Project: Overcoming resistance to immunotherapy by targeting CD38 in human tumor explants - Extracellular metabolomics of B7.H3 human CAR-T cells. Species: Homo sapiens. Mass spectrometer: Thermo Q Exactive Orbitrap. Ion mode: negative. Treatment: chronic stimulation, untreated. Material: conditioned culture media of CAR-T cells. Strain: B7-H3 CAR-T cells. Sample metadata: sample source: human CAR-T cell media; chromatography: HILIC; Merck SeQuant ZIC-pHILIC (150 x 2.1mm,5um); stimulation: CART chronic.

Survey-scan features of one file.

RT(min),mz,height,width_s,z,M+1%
8.99,318.096,8.8e5,7,-,-
8.99,135.045,8.3e5,109,-,-
8.99,165.096,8.0e5,11,-,-
8.99,165.063,6.3e5,13,-,-
8.99,224.996,5.7e5,9,-,-
8.99,116.972,4.9e5,11,-,-
8.99,148.044,4.7e5,16,-,-
8.99,345.067,3.8e5,9,-,-
9.00,383.100,2.3e6,11,-,-
9.00,197.807,1.4e6,11,-,-
9.00,310.125,9.1e5,7,-,-
9.00,348.074,8.1e5,10,-,-
9.00,319.047,2.6e5,8,-,-
9.02,331.088,1.9e6,6,-,-
9.02,309.063,1.8e6,10,-,-
9.02,222.998,1.5e6,8,-,-
9.02,116.071,1.4e6,87,-,-
9.02,335.042,1.4e6,9,-,-
9.02,164.071,1.2e6,29,-,-
9.02,112.051,1.2e6,17,-,-
9.02,387.059,1.1e6,10,-,-
9.02,336.062,1.0e6,9,-,-
9.02,368.088,9.8e5,5,-,-
9.02,364.056,9.7e5,14,-,-
9.02,92.047,8.7e5,9,-,-
9.02,268.017,8.0e5,15,-,-
9.02,373.044,7.7e5,8,-,-
9.02,72.993,6.1e5,14,-,-
9.02,109.040,5.7e5,9,-,-
9.02,308.067,4.1e5,7,-,-
9.02,230.012,3.8e5,13,-,-
9.02,263.057,3.7e5,8,-,-
9.02,103.040,3.5e5,15,-,-
9.02,80.965,3.2e5,74,-,-
9.02,456.066,2.7e5,13,-,-
9.04,532.155,2.3e6,9,-,-
9.04,307.114,2.2e6,13,-,-
9.04,527.122,1.9e6,8,1,23
9.04,325.058,4.9e5,11,-,-
9.04,307.047,4.8e5,16,-,-
